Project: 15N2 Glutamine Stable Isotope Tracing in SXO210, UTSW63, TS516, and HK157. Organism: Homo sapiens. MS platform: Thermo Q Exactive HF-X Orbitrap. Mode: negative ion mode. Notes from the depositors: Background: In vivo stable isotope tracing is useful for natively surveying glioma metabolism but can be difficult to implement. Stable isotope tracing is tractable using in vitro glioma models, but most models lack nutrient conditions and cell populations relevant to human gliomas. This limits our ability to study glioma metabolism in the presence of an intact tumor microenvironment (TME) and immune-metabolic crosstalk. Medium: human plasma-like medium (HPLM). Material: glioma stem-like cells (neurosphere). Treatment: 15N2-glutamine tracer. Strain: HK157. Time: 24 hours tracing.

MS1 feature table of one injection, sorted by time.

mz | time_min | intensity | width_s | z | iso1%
170.996 | 3.33 | 4.7e4 | 42 | - | -
261.029 | 3.33 | 4.5e4 | 71 | - | -
269.248 | 3.33 | 4.2e4 | 60 | - | -
168.985 | 3.34 | 1.5e5 | 26 | - | -
136.044 | 3.34 | 9.0e4 | 124 | - | -
168.913 | 3.34 | 8.6e4 | 72 | - | -
94.979 | 3.34 | 7.6e4 | 13 | - | -
166.015 | 3.34 | 6.9e4 | 5 | - | -
150.989 | 3.34 | 6.5e4 | 53 | - | -
174.964 | 3.34 | 5.5e4 | 32 | - | -
155.947 | 3.34 | 5.4e4 | 37 | - | -
330.901 | 3.34 | 4.4e4 | 50 | - | -
116.928 | 3.36 | 1.7e5 | 64 | - | -
211.965 | 3.36 | 4.9e4 | 25 | - | -
184.964 | 3.36 | 4.8e4 | 12 | - | -
220.147 | 3.36 | 4.4e4 | 28 | - | -
371.059 | 3.36 | 4.4e4 | 40 | - | -
154.966 | 3.36 | 4.3e4 | 12 | - | -
95.980 | 3.38 | 4.5e5 | 84 | - | -
293.175 | 3.38 | 1.3e5 | 105 | - | -
152.939 | 3.38 | 1.1e5 | 79 | - | -
312.172 | 3.38 | 8.6e4 | 63 | - | -
232.979 | 3.38 | 6.4e4 | 55 | - | -
204.970 | 3.38 | 4.1e4 | 68 | - | -
96.977 | 3.40 | 2.7e5 | 14 | - | -
265.148 | 3.40 | 2.6e5 | 67 | 1 | 15
310.902 | 3.40 | 5.3e4 | 42 | - | -
195.042 | 3.42 | 2.0e5 | 122 | - | -
196.026 | 3.42 | 6.0e4 | 61 | - | -
225.006 | 3.42 | 5.0e4 | 13 | - | -
180.024 | 3.42 | 4.7e4 | 70 | - | -
73.041 | 3.42 | 4.6e4 | 23 | - | -
213.024 | 3.44 | 4.9e5 | 157 | - | -
168.031 | 3.44 | 2.3e5 | 119 | - | -
162.077 | 3.44 | 1.9e5 | 19 | - | -
185.014 | 3.44 | 7.4e4 | 51 | - | -
193.027 | 3.44 | 4.4e4 | 27 | - | -
168.977 | 3.44 | 4.2e4 | 22 | - | -
184.026 | 3.46 | 8.4e4 | 113 | - | -
185.998 | 3.46 | 7.2e4 | 21 | - | -
87.047 | 3.46 | 4.8e4 | 21 | - | -
119.947 | 3.48 | 2.7e5 | 150 | - | -
135.985 | 3.48 | 9.6e4 | 47 | - | -
224.851 | 3.48 | 7.5e4 | 9 | - | -
211.963 | 3.48 | 6.6e4 | 68 | - | -
166.016 | 3.48 | 6.5e4 | 19 | - | -
222.975 | 3.48 | 5.0e4 | 69 | - | -
161.018 | 3.50 | 4.2e4 | 5 | - | -
223.031 | 3.52 | 5.3e4 | 20 | - | -
169.029 | 3.54 | 2.0e5 | 23 | - | -
314.025 | 3.56 | 4.9e4 | 44 | - | -
184.982 | 3.58 | 4.3e4 | 16 | - | -
160.015 | 3.60 | 1.8e5 | 43 | - | -
158.927 | 3.60 | 1.2e5 | 18 | - | -
205.964 | 3.60 | 6.4e4 | 14 | - | -
97.968 | 3.60 | 4.6e4 | 18 | - | -
222.975 | 3.60 | 4.4e4 | 36 | - | -
219.905 | 3.60 | 4.3e4 | 11 | - | -
73.970 | 3.62 | 4.4e5 | 7 | - | -
116.958 | 3.62 | 6.4e4 | 8 | - | -
156.910 | 3.62 | 6.1e4 | 13 | - | -
117.931 | 3.62 | 4.8e4 | 12 | - | -
142.953 | 3.64 | 3.2e5 | 15 | - | -
168.986 | 3.64 | 1.4e5 | 7 | - | -
269.063 | 3.64 | 1.1e5 | 15 | - | -
156.912 | 3.64 | 4.3e4 | 13 | - | -
154.914 | 3.66 | 6.6e5 | 13 | - | -
115.934 | 3.66 | 1.6e5 | 16 | - | -
131.908 | 3.66 | 6.9e4 | 18 | - | -
169.000 | 3.66 | 4.5e4 | 32 | - | -
146.966 | 3.68 | 7.2e5 | 13 | - | -
105.960 | 3.68 | 1.1e5 | 21 | - | -
310.013 | 3.68 | 6.5e4 | 15 | - | -
163.015 | 3.68 | 5.8e4 | 84 | - | -
209.977 | 3.68 | 5.8e4 | 25 | - | -
94.982 | 3.68 | 5.7e4 | 8 | - | -
162.940 | 3.70 | 1.1e5 | 57 | - | -
73.970 | 3.72 | 4.9e5 | 8 | - | -
121.944 | 3.72 | 1.0e5 | 139 | - | -
497.167 | 3.72 | 4.3e4 | 26 | - | -
248.080 | 3.74 | 2.8e5 | 37 | - | -
96.960 | 3.74 | 6.8e4 | 15 | - | -
166.016 | 3.74 | 6.6e4 | 38 | - | -
110.981 | 3.74 | 4.2e4 | 18 | - | -
217.027 | 3.75 | 2.5e5 | 104 | - | -
169.031 | 3.75 | 2.0e5 | 27 | - | -
149.994 | 3.75 | 1.7e5 | 22 | - | -
384.985 | 3.75 | 8.9e4 | 25 | - | -
223.031 | 3.75 | 4.5e4 | 35 | - | -
272.032 | 3.77 | 8.5e4 | 66 | - | -
241.072 | 3.77 | 5.2e4 | 16 | - | -
384.991 | 3.77 | 4.7e4 | 9 | - | -
158.046 | 3.77 | 4.5e4 | 19 | - | -
174.964 | 3.79 | 4.1e4 | 28 | - | -
248.581 | 3.81 | 7.1e4 | 36 | - | -
76.970 | 3.85 | 7.5e5 | 30 | - | -
168.913 | 3.85 | 5.8e4 | 42 | - | -
73.030 | 3.85 | 4.9e4 | 12 | - | -
190.016 | 3.87 | 1.1e5 | 31 | - | -
150.947 | 3.87 | 5.2e4 | 28 | - | -
